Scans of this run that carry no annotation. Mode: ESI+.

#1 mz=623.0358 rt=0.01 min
[
125.9898; 0.04,
290.9271; 0.04,
331.9530; 0.08,
351.9588; 0.05,
393.9701; 0.18,
413.9788; 0.11,
415.9726; 0.12,
455.9866; 0.14,
457.9836; 0.04,
475.9927; 0.17,
477.9891; 0.29,
478.9845; 0.05,
540.0049; 0.94,
541.0092; 0.10,
558.0164; 0.28,
623.0316; 1.00
]

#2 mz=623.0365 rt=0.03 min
[
289.9417; 0.04,
331.9536; 0.06,
351.9611; 0.06,
393.9695; 0.15,
413.9783; 0.09,
415.9712; 0.12,
455.9862; 0.13,
457.9827; 0.05,
475.9929; 0.14,
477.9896; 0.30,
478.9911; 0.04,
540.0049; 0.74,
541.0084; 0.09,
558.0178; 0.26,
623.0318; 1.00
]

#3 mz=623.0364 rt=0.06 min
[
289.9447; 0.05,
331.9501; 0.06,
351.9582; 0.06,
393.9715; 0.16,
413.9745; 0.13,
415.9707; 0.13,
455.9871; 0.15,
457.9829; 0.04,
475.9953; 0.14,
477.9887; 0.35,
540.0062; 0.91,
541.0086; 0.08,
558.0156; 0.29,
623.0320; 1.00
]

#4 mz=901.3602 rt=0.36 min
[
152.0552; 0.08,
226.0929; 1.00,
227.0949; 0.10,
451.1793; 0.13,
452.1809; 0.03
]

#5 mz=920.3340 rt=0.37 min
[
226.0920; 0.05,
248.0750; 0.31,
249.0766; 0.03,
358.1110; 0.02,
470.1520; 0.25,
470.6551; 0.10,
471.1544; 0.03,
473.1612; 1.00,
474.1635; 0.17,
475.1667; 0.02,
582.6956; 0.31,
583.1979; 0.17,
583.7000; 0.07,
695.2367; 0.03
]

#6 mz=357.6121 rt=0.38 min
[
152.0554; 1.00,
153.0578; 0.05,
171.0305; 0.05,
180.0347; 0.21,
189.0396; 0.11,
190.0025; 0.04,
208.0145; 0.09,
226.0242; 0.09,
226.0935; 0.10,
341.0559; 0.15
]

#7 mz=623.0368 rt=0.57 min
[
331.9521; 0.06,
393.9718; 0.12,
413.9754; 0.09,
415.9709; 0.07,
455.9880; 0.14,
475.9944; 0.12,
477.9895; 0.25,
478.9934; 0.04,
540.0060; 0.77,
541.0083; 0.08,
558.0157; 0.24,
623.0314; 1.00
]

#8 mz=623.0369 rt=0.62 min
[
289.9413; 0.05,
331.9533; 0.11,
351.9587; 0.05,
393.9693; 0.15,
413.9775; 0.09,
415.9709; 0.11,
455.9878; 0.16,
457.9813; 0.05,
475.9911; 0.18,
477.9886; 0.30,
478.9909; 0.04,
540.0059; 0.83,
541.0108; 0.08,
558.0182; 0.26,
623.0318; 1.00
]

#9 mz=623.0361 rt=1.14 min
[
331.9533; 0.07,
351.9570; 0.05,
393.9706; 0.11,
413.9748; 0.06,
415.9713; 0.11,
455.9886; 0.14,
457.9843; 0.06,
475.9918; 0.13,
477.9902; 0.31,
478.9872; 0.04,
540.0063; 0.78,
541.0063; 0.09,
558.0176; 0.31,
623.0320; 1.00
]

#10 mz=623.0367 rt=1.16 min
[
289.9420; 0.04,
331.9520; 0.07,
351.9614; 0.05,
393.9689; 0.19,
413.9769; 0.11,
415.9716; 0.10,
455.9873; 0.13,
457.9859; 0.06,
475.9944; 0.16,
477.9890; 0.29,
478.9823; 0.04,
540.0061; 0.87,
541.0106; 0.10,
558.0156; 0.29,
623.0320; 1.00
]

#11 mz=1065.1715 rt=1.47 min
[
444.1392; 1.00,
445.1451; 0.25,
446.1356; 0.23,
447.1546; 0.06
]

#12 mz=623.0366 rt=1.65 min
[
331.9512; 0.08,
351.9609; 0.08,
393.9698; 0.13,
413.9770; 0.11,
415.9712; 0.10,
455.9863; 0.17,
457.9826; 0.07,
475.9927; 0.12,
477.9879; 0.32,
478.9777; 0.04,
540.0060; 0.88,
541.0092; 0.11,
558.0154; 0.26,
623.0316; 1.00
]

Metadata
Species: Homo sapiens
MS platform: maXis
Preparation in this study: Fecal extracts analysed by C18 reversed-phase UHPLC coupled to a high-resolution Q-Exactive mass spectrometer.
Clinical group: ulcerative colitis
Material: feces
Project: IBD Severity Part 2 Human Samples
Tags: Human, IBD, Fecal, Serum
